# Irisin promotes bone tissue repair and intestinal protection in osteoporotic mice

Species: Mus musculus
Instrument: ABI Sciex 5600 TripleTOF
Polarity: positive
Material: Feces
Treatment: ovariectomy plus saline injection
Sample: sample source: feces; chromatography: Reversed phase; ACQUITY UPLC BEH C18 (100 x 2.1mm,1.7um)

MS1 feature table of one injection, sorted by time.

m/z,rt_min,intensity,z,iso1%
387.1440,4.07,1.8e6,-,-
216.1595,4.07,1.4e6,-,-
271.2056,4.07,1.4e6,-,-
271.6489,4.07,1.2e6,-,-
470.3259,4.07,9.5e5,-,-
609.3284,4.09,4.3e6,1,40
227.0914,4.09,1.5e6,-,-
530.3147,4.09,1.4e6,-,-
363.1442,4.09,1.3e6,-,-
227.1278,4.09,1.2e6,-,-
414.1945,4.09,1.2e6,-,-
303.1229,4.09,1.1e6,-,-
472.3129,4.09,1.1e6,-,-
385.1283,4.09,1.0e6,-,-
306.2427,4.10,4.4e6,1,17
285.1121,4.10,1.8e6,-,-
216.1959,4.10,1.4e6,-,-
325.1470,4.10,8.7e5,-,-
359.2584,4.11,7.5e6,1,26
137.0597,4.11,5.8e6,-,-
331.1178,4.11,3.3e6,-,-
253.1435,4.11,2.7e6,-,-
158.1903,4.11,1.1e6,-,-
478.2980,4.11,1.1e6,-,-
161.0597,4.11,9.8e5,-,-
131.0492,4.11,8.7e5,-,-
541.3486,4.12,8.9e6,1,38
469.3529,4.12,6.1e6,1,27
464.2833,4.12,5.9e6,1,28
611.3442,4.12,3.8e6,1,38
193.0859,4.12,3.2e6,-,-
482.2943,4.12,2.2e6,-,-
484.2445,4.12,2.1e6,-,-
500.3047,4.12,1.7e6,-,-
153.1386,4.12,1.7e6,-,-
179.0703,4.12,1.5e6,-,-
102.0342,4.13,7.2e6,-,-
425.2899,4.13,5.1e6,1,25
362.2359,4.13,3.3e6,-,-
89.5073,4.13,2.4e6,-,-
273.0757,4.13,2.3e6,-,-
587.2865,4.13,1.4e6,-,-
418.2589,4.13,1.3e6,-,-
527.3330,4.13,1.1e6,-,-
390.2997,4.13,1.1e6,-,-
276.1232,4.13,8.8e5,-,-
470.2289,4.13,8.5e5,-,-
591.3177,4.14,6.8e6,1,36
589.3023,4.15,7.2e6,1,37
363.2530,4.15,6.0e6,1,24
333.2061,4.15,1.5e6,-,-
545.3800,4.15,1.4e6,-,-
486.2604,4.15,1.2e6,-,-
334.2952,4.15,1.2e6,-,-
111.0205,4.15,1.1e6,-,-
196.0968,4.15,8.7e5,-,-
498.2886,4.17,9.0e6,1,30
480.2778,4.17,6.1e6,1,30
516.2989,4.17,6.1e6,1,26
447.3106,4.17,4.6e6,-,-
462.2674,4.17,3.4e6,1,30
361.2377,4.17,3.0e6,-,-
343.2269,4.17,1.7e6,-,-
325.2161,4.17,1.5e6,-,-
316.1577,4.17,1.4e6,-,-
533.3262,4.17,1.3e6,-,-
251.1795,4.17,1.1e6,-,-
521.1811,4.18,5.2e6,1,32
450.2675,4.18,3.5e6,1,31
244.2272,4.18,2.9e6,-,-
386.2361,4.18,2.2e6,1,35
468.2782,4.18,1.7e6,-,-
320.2949,4.18,1.5e6,-,-
101.1158,4.18,1.4e6,-,-
435.1654,4.18,9.0e5,-,-
293.2110,4.19,4.4e6,1,18
269.1748,4.19,1.3e6,-,-
311.2218,4.20,7.8e6,1,19
347.2427,4.20,7.3e6,1,20
329.2322,4.20,3.9e6,1,20
369.2261,4.20,1.4e6,-,-
287.1854,4.20,1.3e6,-,-
511.3381,4.21,4.9e6,1,25
211.1328,4.21,4.1e6,-,-
401.2802,4.21,1.8e6,-,-
849.5711,4.21,1.8e6,1,55
277.2162,4.21,1.7e6,-,-
252.6353,4.21,1.5e6,-,-
427.2670,4.21,1.2e6,-,-
169.0859,4.21,1.2e6,-,-
273.1483,4.21,1.2e6,-,-
391.2748,4.21,1.1e6,-,-
449.3741,4.21,1.0e6,-,-
369.2634,4.21,8.9e5,-,-
229.1435,4.22,7.9e6,1,12
442.3167,4.22,2.1e6,-,-
377.2688,4.22,2.0e6,-,-
463.3894,4.22,1.0e6,-,-
481.3639,4.23,1.0e6,-,-
435.3224,4.25,2.2e6,-,-
375.3217,4.25,2.1e6,-,-
234.2217,4.25,1.3e6,-,-
448.3144,4.25,1.2e6,-,-
257.1572,4.25,1.0e6,-,-
512.3041,4.25,9.7e5,-,-
375.2532,4.26,5.6e6,1,22
339.2320,4.26,5.3e6,1,24
357.2425,4.26,3.9e6,1,23
381.1332,4.26,3.0e6,1,27
271.0600,4.26,2.2e6,-,-
321.2214,4.26,1.8e6,-,-
309.1600,4.26,1.7e6,-,-
314.2690,4.26,9.6e5,-,-
537.2881,4.26,9.4e5,-,-
641.3183,4.26,8.9e5,-,-
334.2379,4.26,8.7e5,-,-
543.3832,4.27,1.6e6,-,-
516.2746,4.27,9.4e5,-,-
483.3322,4.27,9.1e5,-,-
243.1018,4.28,4.7e6,1,17
365.3167,4.28,1.8e6,-,-
472.3278,4.28,1.3e6,-,-
167.9935,4.28,1.1e6,-,-
357.2794,4.28,9.2e5,-,-
508.3632,4.29,3.7e6,1,30
177.0545,4.29,2.1e6,-,-
393.2637,4.29,2.1e6,-,-
537.1761,4.29,1.6e6,-,-
525.3543,4.29,1.3e6,1,42
370.2591,4.29,1.1e6,-,-
411.3253,4.29,9.2e5,-,-
333.2636,4.30,5.9e6,1,23
297.2424,4.30,3.2e6,-,-
315.2528,4.30,2.1e6,-,-
420.2742,4.30,1.7e6,-,-
83.0609,4.30,8.6e5,-,-
359.3270,4.31,3.2e6,-,-
317.1497,4.31,2.5e6,-,-
428.3006,4.31,2.3e6,-,-
382.1549,4.31,1.7e6,-,-
504.2627,4.31,1.6e6,-,-
506.3470,4.31,9.5e5,-,-
361.2849,4.33,7.8e6,1,21
349.2376,4.33,3.2e6,-,-
244.1909,4.33,3.0e6,-,-
226.1800,4.33,2.8e6,-,-
356.2434,4.33,2.0e6,-,-
643.3338,4.33,1.7e6,-,-
462.2023,4.33,1.3e6,-,-
244.6376,4.33,1.2e6,-,-
186.2216,4.33,1.1e6,-,-
301.1798,4.33,1.1e6,-,-
609.3281,4.34,6.0e6,1,38
469.3526,4.34,4.4e6,1,20
299.1279,4.34,3.3e6,-,-
250.2166,4.34,1.8e6,-,-
461.2893,4.34,1.7e6,-,-
529.2947,4.34,1.4e6,-,-
409.3104,4.34,1.4e6,-,-
407.3006,4.34,1.2e6,-,-
409.2857,4.34,1.1e6,-,-
144.1383,4.34,1.0e6,-,-
315.1337,4.34,8.9e5,-,-
265.1510,4.35,2.7e6,-,-
416.2466,4.35,2.7e6,-,-
895.5228,4.35,1.4e6,-,-
403.3211,4.35,1.4e6,-,-
543.3643,4.35,1.2e6,-,-
568.3475,4.35,1.2e6,-,-
519.3318,4.35,9.1e5,-,-
488.3456,4.35,8.9e5,-,-
301.2526,4.35,8.5e5,-,-
504.2415,4.35,8.5e5,-,-
607.3124,4.36,4.0e6,1,40
264.1432,4.36,1.0e6,-,-
257.2264,4.36,9.1e5,-,-
452.3366,4.37,3.7e6,1,45
295.2267,4.37,3.6e6,1,21
250.1121,4.37,2.3e6,-,-
913.5330,4.37,2.0e6,1,48
260.2583,4.37,1.8e6,-,-
831.5611,4.37,1.6e6,1,45
335.2368,4.37,1.3e6,-,-
797.5554,4.37,1.1e6,-,-
289.1796,4.37,9.8e5,-,-
849.5716,4.38,1.5e6,-,-
273.0328,4.38,1.4e6,-,-
781.5605,4.38,1.2e6,-,-
358.2221,4.38,1.0e6,-,-
381.1731,4.38,8.7e5,-,-
425.2897,4.40,8.8e6,1,32
316.2479,4.40,2.1e6,-,-
325.2007,4.40,1.9e6,-,-
343.1176,4.40,1.2e6,-,-
397.1281,4.40,1.1e6,-,-
879.5289,4.40,1.1e6,-,-
625.3235,4.40,9.2e5,-,-
833.5763,4.41,4.9e6,1,47
531.2979,4.41,1.9e6,-,-
611.3440,4.41,1.8e6,-,-
